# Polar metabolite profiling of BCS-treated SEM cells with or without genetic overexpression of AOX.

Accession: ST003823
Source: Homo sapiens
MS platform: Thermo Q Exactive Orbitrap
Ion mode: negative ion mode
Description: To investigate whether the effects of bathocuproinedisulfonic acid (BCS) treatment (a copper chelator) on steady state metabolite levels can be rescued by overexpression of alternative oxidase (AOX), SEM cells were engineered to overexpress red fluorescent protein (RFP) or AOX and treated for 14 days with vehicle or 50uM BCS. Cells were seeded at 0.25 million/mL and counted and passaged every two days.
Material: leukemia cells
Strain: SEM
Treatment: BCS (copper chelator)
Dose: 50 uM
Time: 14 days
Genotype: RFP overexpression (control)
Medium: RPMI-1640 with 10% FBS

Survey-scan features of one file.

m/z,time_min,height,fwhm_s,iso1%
106.996,11.98,8.4e5,48,-
115.076,11.98,7.4e5,15,-
194.928,11.98,3.8e5,9,-
272.992,11.98,2.0e5,8,-
118.942,11.98,1.5e5,15,-
174.937,11.98,9.8e4,9,-
398.967,11.98,7.9e4,10,-
317.936,11.98,7.6e4,11,-
98.956,11.98,7.5e4,11,-
463.003,12.00,2.0e5,6,12
252.915,12.00,8.1e4,6,-
112.988,12.01,4.3e5,23,-
87.009,12.01,3.6e5,6,-
381.048,12.01,1.7e5,10,-
198.060,12.01,1.5e5,54,-
186.004,12.01,1.4e5,12,-
363.037,12.01,1.1e5,12,-
142.014,12.01,7.5e4,17,-
173.046,12.01,6.3e4,14,-
365.036,12.03,7.9e5,11,16
492.932,12.03,1.1e5,7,19
602.904,12.03,6.7e4,10,19
506.929,12.03,6.4e4,17,-
124.016,12.03,3.5e5,12,-
123.009,12.03,2.0e5,9,-
293.051,12.03,1.3e5,12,-
505.932,12.03,1.2e5,15,-
116.983,12.03,9.3e4,55,-
129.030,12.03,8.1e4,72,-
442.017,12.05,6.5e5,14,10
362.084,12.05,6.3e4,9,-
216.015,12.06,4.6e5,12,10
108.004,12.06,3.1e5,66,-
251.961,12.06,2.2e5,15,24
111.020,12.06,1.0e5,20,-
122.033,12.06,6.0e4,18,-
504.929,12.08,4.2e5,17,-
402.995,12.08,1.1e5,20,-
290.967,12.09,2.1e5,10,-
125.024,12.09,2.0e5,12,-
483.964,12.09,1.5e5,15,-
78.959,12.09,7.2e4,11,-
306.985,12.11,3.4e5,3,15
351.057,12.11,2.5e5,10,17
257.981,12.11,2.4e5,3,-
143.108,12.11,8.7e5,6,-
115.076,12.11,7.7e5,54,-
87.009,12.11,3.7e5,8,-
166.054,12.11,2.0e5,87,-
372.971,12.11,1.8e5,11,11
294.994,12.11,1.2e5,11,-
279.233,12.11,1.0e5,6,-
282.252,12.11,6.2e4,5,-
109.041,12.11,6.0e4,21,-
128.035,12.14,2.9e5,337,-
163.113,12.14,8.3e4,76,-
113.035,12.14,6.1e4,12,-
207.015,12.16,2.8e5,15,-
74.991,12.16,2.0e5,115,-
163.025,12.16,1.9e5,17,-
135.045,12.16,9.0e4,60,-
93.001,12.16,8.9e4,69,-
360.971,12.16,6.9e4,15,-
286.919,12.19,2.7e5,172,14
166.015,12.19,9.2e4,9,-
259.961,12.19,9.2e4,9,-
319.031,12.19,9.1e4,9,-
339.993,12.19,6.7e4,9,-
108.003,12.21,1.3e6,6,-
277.056,12.21,1.2e5,15,-
235.942,12.21,1.0e5,8,-
233.030,12.21,7.0e4,18,-
317.936,12.21,6.9e4,5,-
338.989,12.24,7.6e5,15,-
153.990,12.24,4.3e5,9,-
220.147,12.24,9.7e4,21,-
372.066,12.24,7.0e4,6,-
269.139,12.24,6.8e4,5,-
371.975,12.24,5.8e4,15,-
89.024,12.26,8.3e5,26,-
87.009,12.26,4.0e5,21,-
604.070,12.26,2.7e5,11,11
301.531,12.26,9.0e4,5,-
305.051,12.26,7.7e4,5,-
489.966,12.26,6.4e4,5,-
359.043,12.26,5.8e4,11,-
143.108,12.29,8.8e5,21,-
458.902,12.29,3.7e5,28,-
139.994,12.29,3.1e5,20,-
154.993,12.29,2.5e5,12,-
369.000,12.29,1.5e5,14,-
440.945,12.29,1.2e5,14,-
250.144,12.29,1.0e5,6,-
253.144,12.29,8.6e4,5,-
433.027,12.29,8.5e4,6,-
278.148,12.29,7.3e4,5,-
110.991,12.31,1.3e6,15,-
197.911,12.31,1.1e6,5,-
418.963,12.31,1.1e6,11,18
197.999,12.31,1.0e6,14,-
136.994,12.31,8.0e5,15,-
198.001,12.31,7.6e5,14,-
135.986,12.31,6.5e5,14,-
138.986,12.31,5.7e5,14,-
219.968,12.31,5.4e5,23,-
197.967,12.31,3.7e5,8,-
247.009,12.31,3.5e5,11,-
198.066,12.31,3.4e5,11,-
333.046,12.31,2.0e5,9,-
396.001,12.31,1.2e5,17,9
503.946,12.31,1.0e5,20,-
431.030,12.31,8.9e4,6,-
434.934,12.31,8.4e4,12,-
297.082,12.31,7.3e4,5,-
640.943,12.31,6.1e4,6,-
275.964,12.33,1.3e5,11,6
226.018,12.34,5.5e5,21,-
107.991,12.34,5.0e5,11,-
167.989,12.34,2.7e5,17,-
154.047,12.34,2.3e5,14,-
94.996,12.34,1.9e5,11,-
251.469,12.34,1.7e5,8,-
241.145,12.34,1.1e5,10,-
93.019,12.34,1.1e5,20,-
339.200,12.34,1.1e5,5,-
317.946,12.34,8.0e4,12,-
344.977,12.34,7.0e4,5,-
253.944,12.34,7.0e4,8,-
409.074,12.34,6.9e4,5,-
197.912,12.37,1.2e6,8,-
169.992,12.37,1.2e6,27,-
197.974,12.37,1.1e6,14,-
197.971,12.37,5.6e5,14,-
168.984,12.37,5.0e5,15,-
198.004,12.37,4.9e5,12,-
125.994,12.37,4.3e5,15,-
481.977,12.37,4.1e5,16,-
154.985,12.37,2.5e5,15,-
153.945,12.37,2.4e5,14,-
198.013,12.37,2.1e5,8,-
98.490,12.37,2.1e5,17,-
639.940,12.37,1.8e5,11,-
96.004,12.37,1.8e5,14,-
359.025,12.37,1.0e5,8,-
279.233,12.37,8.9e4,5,-
166.014,12.37,6.7e4,6,-
124.994,12.39,4.7e5,6,-
154.996,12.39,4.4e5,15,-
381.048,12.39,2.1e5,10,10
157.051,12.39,1.3e5,169,-
337.041,12.39,8.5e4,6,-
242.176,12.39,8.3e4,5,-
617.946,12.39,7.2e4,11,-
460.900,12.41,1.6e5,31,-
212.002,12.42,6.7e5,24,-
145.051,12.42,1.9e5,334,-
130.023,12.42,1.6e5,14,-
287.052,12.42,1.5e5,9,-
525.054,12.42,1.5e5,6,11
125.007,12.42,1.4e5,17,-
327.064,12.42,1.1e5,8,-
299.044,12.42,9.6e4,17,-
372.971,12.42,9.5e4,5,-
155.071,12.42,9.1e4,171,-
655.914,12.42,8.2e4,5,-
224.028,12.42,7.7e4,5,-
201.982,12.42,7.6e4,206,-
239.871,12.42,7.6e4,5,-
541.021,12.42,7.0e4,6,-
223.134,12.42,6.9e4,5,-
633.924,12.42,6.7e4,14,-
459.905,12.42,6.4e4,21,-
320.034,12.42,5.8e4,5,-
631.149,12.44,1.8e5,6,18
402.046,12.44,1.7e5,11,-
547.036,12.44,1.4e5,8,13
163.062,12.44,1.4e5,277,-
158.127,12.44,1.2e5,331,-
159.066,12.44,1.2e5,337,-
141.092,12.44,9.6e4,11,-
261.073,12.44,8.4e4,8,-
276.983,12.44,7.9e4,12,-
269.212,12.44,7.8e4,5,-
227.165,12.44,5.6e4,5,-
609.167,12.46,1.6e5,8,22
242.221,12.46,5.9e4,6,-
342.035,12.46,5.7e4,6,-
326.061,12.47,6.3e5,12,-
198.066,12.47,1.9e5,6,-
185.155,12.47,1.7e5,336,-
122.025,12.47,1.6e5,174,-
461.057,12.47,1.4e5,14,24
187.098,12.47,1.2e5,330,-
130.033,12.47,1.2e5,6,-
150.002,12.47,9.0e4,325,-
243.062,12.47,8.7e4,9,-
173.118,12.47,7.1e4,188,-
227.021,12.47,6.9e4,8,-
359.043,12.47,6.1e4,5,-
364.991,12.49,1.6e5,14,24
